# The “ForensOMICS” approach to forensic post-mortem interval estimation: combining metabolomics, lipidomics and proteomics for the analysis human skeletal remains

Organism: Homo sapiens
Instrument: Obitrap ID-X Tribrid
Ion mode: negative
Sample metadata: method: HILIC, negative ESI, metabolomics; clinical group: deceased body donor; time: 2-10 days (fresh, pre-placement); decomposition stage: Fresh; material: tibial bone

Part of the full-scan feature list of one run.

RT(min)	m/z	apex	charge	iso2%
6.43	601.376	4.2e4	-	-
6.43	984.738	3.3e4	-	-
6.43	808.597	3.0e4	-	-
6.44	707.544	1.2e5	1	-
6.44	832.538	1.1e5	1	-
6.44	747.805	9.5e4	-	-
6.44	618.351	6.2e4	-	-
6.44	895.493	5.4e4	1	63
6.44	733.438	4.1e4	-	-
6.44	704.580	3.8e4	-	-
6.44	788.575	3.0e4	-	-
6.44	653.460	3.0e4	-	-
6.45	765.574	1.4e5	1	-
6.45	861.541	9.9e4	1	28
6.45	747.325	9.7e4	3	-
6.45	833.611	7.6e4	1	-
6.45	1079.836	6.6e4	1	-
6.45	691.511	9.3e4	1	-
6.45	1003.703	8.3e4	1	-
6.45	977.687	5.2e4	-	-
6.45	748.329	4.7e4	-	-
6.45	653.497	3.5e4	1	-
6.46	741.821	1.4e5	-	-
6.46	867.514	1.2e5	1	-
6.46	747.301	8.4e4	-	-
6.46	748.463	6.3e4	-	-
6.46	787.573	4.1e4	-	-
6.46	786.574	3.4e4	-	-
6.47	929.528	3.3e4	-	-
6.47	713.474	3.2e4	-	-
6.47	688.499	3.0e4	-	-
6.48	823.589	3.9e4	-	-
6.49	660.398	1.1e5	-	-
6.49	807.520	9.9e4	-	-
6.49	439.352	5.5e4	-	-
6.49	821.506	4.1e4	1	-
6.50	600.373	7.3e4	-	-
6.50	1081.481	6.1e4	-	-
6.50	494.150	4.7e4	-	-
6.50	875.508	4.6e4	1	-
6.50	723.538	4.4e4	-	-
6.50	900.523	4.0e4	-	-
6.50	836.615	3.8e4	-	-
6.50	860.631	3.0e4	-	-
6.50	571.335	3.0e4	-	-
6.51	941.495	6.3e4	-	-
6.51	947.514	3.2e4	-	-
6.52	1019.511	1.4e5	-	-
6.52	826.557	1.1e5	1	-
6.52	535.383	5.2e4	-	-
6.52	1009.482	3.8e4	1	-
6.52	957.480	3.6e4	1	-
6.53	488.321	4.1e4	-	-
6.53	1149.468	3.7e4	-	-
6.53	1088.502	3.6e4	-	-
6.53	1155.485	3.1e4	-	-
6.54	776.541	1.0e5	1	-
6.54	760.555	8.5e4	1	19
6.54	1082.483	3.8e4	-	-
6.55	717.528	1.2e5	1	26
6.55	1000.730	4.5e4	-	-
6.55	412.121	5.6e4	1	-
6.55	757.559	4.1e4	1	-
6.55	377.242	3.2e4	-	-
6.55	370.159	3.2e4	-	-
6.55	885.602	3.2e4	1	-
6.55	777.583	3.1e4	-	-
6.56	679.512	1.4e5	1	-
6.56	910.555	3.9e4	-	-
6.57	724.606	5.2e4	-	-
6.59	983.733	7.7e4	-	-
6.59	909.552	7.0e4	-	-
6.59	682.531	6.2e4	-	-
6.59	852.572	4.8e4	-	-
6.59	671.500	3.3e4	-	-
6.59	977.539	3.3e4	1	-
6.60	1026.748	5.0e4	-	-
6.60	731.329	4.1e4	-	-
6.61	831.632	5.1e4	1	-
6.61	714.578	3.1e4	-	-
6.61	996.699	2.9e4	-	-
6.62	707.543	1.3e5	1	-
6.62	727.387	4.9e4	-	-
6.62	656.882	3.8e4	-	-
6.63	844.413	4.8e4	-	-
6.63	623.450	3.6e4	-	-
6.66	605.334	5.2e4	-	-
6.66	653.461	4.8e4	1	-
6.66	873.666	4.7e4	1	-
6.67	781.578	6.8e4	1	-
6.67	775.948	3.7e4	2	-
6.68	702.541	8.2e4	1	-
6.68	984.737	4.5e4	-	-
6.68	446.261	4.0e4	-	-
6.68	421.278	3.8e4	-	-
6.68	561.302	3.1e4	-	-
6.68	491.400	3.0e4	-	-
6.69	998.715	4.7e4	-	-
6.69	755.350	3.3e4	-	-
6.69	706.596	3.2e4	-	-
6.69	383.144	2.9e4	-	-
6.70	718.852	2.9e4	-	-
6.71	807.595	8.4e4	1	-
6.71	560.347	8.0e4	-	-
6.71	517.298	7.7e4	-	-
6.71	466.300	5.5e4	-	-
6.71	967.739	5.5e4	-	-
6.71	1006.518	4.3e4	1	-
6.71	709.361	3.0e4	-	-
6.72	938.531	7.1e4	1	-
6.72	767.601	3.7e4	-	-
6.72	792.528	3.0e4	-	-
6.74	908.628	6.5e4	1	-
6.74	821.611	3.7e4	-	-
6.74	968.744	3.6e4	-	-
6.75	734.563	8.2e4	1	-
6.75	588.397	5.5e4	-	-
6.75	725.602	3.9e4	-	-
6.75	620.454	3.3e4	-	-
6.75	452.860	3.0e4	-	-
6.76	598.503	7.1e4	1	-
6.76	698.583	7.0e4	1	30
6.76	666.459	6.2e4	1	-
6.76	1053.926	5.0e4	1	35
6.76	590.395	4.3e4	-	-
6.76	822.612	3.2e4	-	-
6.77	791.601	1.0e5	1	-
6.77	508.471	7.5e4	1	-
6.77	567.454	4.4e4	-	-
6.77	720.542	3.7e4	-	-
6.78	779.601	1.1e5	1	18
6.78	896.559	3.2e4	1	-
6.80	837.641	6.9e4	1	-
6.80	859.627	5.6e4	-	-
6.80	994.759	4.7e4	-	-
6.81	812.547	1.1e5	1	-
6.81	734.531	9.0e4	1	41
6.81	584.487	4.0e4	-	-
6.82	1015.510	6.5e4	1	-
6.82	1083.497	4.0e4	-	-
6.82	1011.497	3.8e4	1	-
6.82	943.511	3.8e4	1	-
6.82	801.542	1.1e5	-	-
6.82	993.755	6.9e4	-	-
6.82	1089.514	6.2e4	1	-
6.82	653.461	6.1e4	-	-
6.82	771.575	4.3e4	1	-
6.82	891.509	3.8e4	1	-
6.82	869.530	3.7e4	-	-
6.82	1151.484	3.2e4	-	-
6.82	616.513	3.1e4	-	-
6.82	700.444	3.0e4	-	-
6.83	809.612	9.7e4	1	-
6.83	1021.526	9.2e4	1	-
6.83	947.522	8.3e4	1	26
6.83	875.524	7.3e4	1	37
6.83	766.571	6.3e4	1	-
6.83	959.678	5.9e4	-	-
6.83	834.553	3.8e4	-	-
6.83	1157.501	3.1e4	-	-
6.84	807.537	1.1e5	1	44
6.84	799.530	3.4e4	-	-
6.85	941.705	3.7e4	-	-
6.86	863.656	5.9e4	1	-
6.87	534.486	7.8e4	-	-
6.87	624.518	4.9e4	-	-
6.87	1105.957	3.0e4	1	-
6.88	674.500	5.5e4	1	-
6.88	692.475	5.0e4	1	-
6.88	863.560	4.7e4	-	-
6.88	593.468	4.0e4	1	-
6.88	646.470	3.8e4	-	-
6.88	614.412	3.5e4	-	-
6.88	616.411	3.1e4	-	-
6.89	684.337	5.2e4	-	-
6.92	721.409	3.5e4	-	-
6.92	899.620	3.4e4	1	-
6.92	607.324	3.0e4	-	-
6.93	563.429	7.4e4	1	-
6.93	764.539	3.5e4	-	-
6.94	1017.218	7.3e4	1	52
6.94	1141.225	4.8e4	1	-
6.94	823.625	4.5e4	1	-
6.94	1139.226	3.6e4	1	-
6.94	489.284	3.1e4	-	-
6.95	861.642	1.1e5	1	-
6.95	726.384	9.7e4	-	-
6.95	1042.238	7.3e4	1	78
6.95	767.601	3.4e4	-	-
6.95	797.398	3.4e4	-	-
6.96	891.535	7.5e4	-	-
6.96	1015.219	6.4e4	1	-
6.96	819.537	5.5e4	-	-
6.96	821.534	3.0e4	-	-
6.97	965.539	1.0e5	1	-
6.97	701.553	6.9e4	1	-
6.97	887.523	4.0e4	-	-
6.97	810.563	3.6e4	-	-
6.97	1101.514	3.2e4	-	-
6.97	778.568	3.1e4	-	-
